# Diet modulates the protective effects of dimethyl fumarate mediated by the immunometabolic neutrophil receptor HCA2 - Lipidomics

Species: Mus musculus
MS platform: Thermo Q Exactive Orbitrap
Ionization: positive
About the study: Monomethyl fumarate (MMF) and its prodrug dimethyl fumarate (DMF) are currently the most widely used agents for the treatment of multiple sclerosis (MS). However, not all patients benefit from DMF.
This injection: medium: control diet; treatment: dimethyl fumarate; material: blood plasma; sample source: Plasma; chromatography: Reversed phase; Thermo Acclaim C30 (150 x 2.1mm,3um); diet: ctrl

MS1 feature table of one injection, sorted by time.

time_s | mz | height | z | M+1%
346 | 673.502 | 3.2e5 | - | -
346 | 910.346 | 3.0e5 | 2 | 64
346 | 878.336 | 2.9e5 | - | -
346 | 870.823 | 2.6e5 | - | -
346 | 889.343 | 2.4e5 | - | -
346 | 801.584 | 2.3e5 | - | -
346 | 891.829 | 2.1e5 | - | -
346 | 1140.745 | 2.1e5 | - | -
349 | 1128.735 | 7.8e5 | - | -
349 | 866.571 | 5.2e5 | 2 | 57
349 | 866.321 | 4.4e5 | 1 | 56
349 | 1060.695 | 4.2e5 | 3 | 133
349 | 971.971 | 4.0e5 | 3 | 142
349 | 910.597 | 3.5e5 | - | -
349 | 1228.462 | 3.1e5 | - | -
349 | 848.554 | 2.9e5 | - | -
349 | 881.830 | 2.7e5 | 2 | 55
349 | 892.837 | 2.7e5 | 2 | 81
349 | 1105.056 | 2.7e5 | - | -
349 | 1184.101 | 2.6e5 | 1 | 84
349 | 1213.787 | 2.5e5 | 3 | 112
349 | 1037.010 | 2.4e5 | - | -
349 | 899.089 | 2.2e5 | 1 | 74
349 | 959.880 | 2.2e5 | - | -
349 | 1105.391 | 2.2e5 | - | -
351 | 360.324 | 9.5e6 | 1 | 25
351 | 606.450 | 3.8e6 | 1 | 37
351 | 697.659 | 3.6e6 | 1 | 47
351 | 321.315 | 2.6e6 | 1 | 21
351 | 844.308 | 7.1e5 | 2 | 77
351 | 855.314 | 7.0e5 | 2 | 52
351 | 649.661 | 7.0e5 | - | -
351 | 772.550 | 6.7e5 | 1 | 43
351 | 628.432 | 6.6e5 | 1 | 45
351 | 914.849 | 4.8e5 | 1 | 30
351 | 888.585 | 4.4e5 | - | -
351 | 942.620 | 4.2e5 | 3 | 133
351 | 312.326 | 4.0e5 | - | -
351 | 1199.112 | 3.8e5 | - | -
351 | 877.076 | 3.7e5 | 2 | 105
351 | 899.340 | 3.5e5 | 2 | 60
351 | 1184.772 | 3.5e5 | - | -
351 | 1199.446 | 2.9e5 | - | -
351 | 904.598 | 2.7e5 | - | -
351 | 389.973 | 2.7e5 | - | -
351 | 848.307 | 2.4e5 | 2 | 79
351 | 1090.046 | 2.4e5 | 3 | 129
351 | 1228.797 | 2.3e5 | - | -
351 | 419.315 | 2.2e5 | - | -
351 | 881.074 | 2.2e5 | 2 | 142
351 | 932.612 | 2.1e5 | - | -
353 | 673.529 | 8.4e5 | 1 | 33
353 | 855.566 | 7.9e5 | 1 | 36
353 | 789.275 | 7.8e5 | - | -
353 | 833.301 | 7.8e5 | 2 | 77
353 | 800.532 | 7.4e5 | - | -
353 | 665.497 | 6.4e5 | - | -
353 | 552.484 | 6.3e5 | - | -
353 | 800.783 | 5.4e5 | - | -
353 | 888.333 | 5.3e5 | - | -
353 | 833.050 | 5.2e5 | 2 | 141
353 | 811.037 | 5.1e5 | 2 | 132
353 | 493.350 | 5.1e5 | - | -
353 | 877.327 | 4.9e5 | 2 | 63
353 | 822.043 | 4.9e5 | 2 | 139
353 | 855.063 | 4.2e5 | - | -
353 | 927.945 | 3.6e5 | 3 | 164
353 | 892.584 | 3.6e5 | - | -
353 | 826.796 | 3.4e5 | - | -
353 | 309.279 | 3.3e5 | - | -
353 | 884.253 | 2.7e5 | - | -
353 | 888.837 | 2.7e5 | - | -
353 | 837.804 | 2.4e5 | - | -
353 | 913.270 | 2.4e5 | 3 | 187
353 | 1075.371 | 2.3e5 | 3 | 177
353 | 862.564 | 2.2e5 | - | -
353 | 859.312 | 2.2e5 | 2 | 102
353 | 1052.022 | 2.0e5 | 3 | 107
355 | 822.294 | 8.1e5 | 2 | 66
355 | 1046.355 | 7.5e5 | 3 | 95
355 | 990.670 | 4.6e5 | - | -
355 | 856.321 | 4.2e5 | - | -
355 | 866.824 | 3.5e5 | - | -
355 | 866.070 | 3.4e5 | - | -
355 | 882.083 | 2.7e5 | 2 | 68
355 | 1023.008 | 2.2e5 | 3 | 98
357 | 602.416 | 1.5e6 | 1 | 33
357 | 811.288 | 7.6e5 | 2 | 71
357 | 859.564 | 3.1e5 | 2 | 73
357 | 898.593 | 2.2e5 | 3 | 145
357 | 869.576 | 2.1e5 | - | -
357 | 1037.684 | 2.1e5 | - | -
357 | 837.551 | 2.0e5 | 2 | 74
357 | 807.032 | 2.0e5 | - | -
359 | 1031.680 | 9.8e5 | - | -
359 | 800.281 | 7.1e5 | 1 | 46
359 | 508.458 | 4.7e5 | - | -
359 | 789.777 | 4.3e5 | - | -
359 | 789.024 | 4.2e5 | 2 | 145
359 | 1061.700 | 3.5e5 | 1 | 59
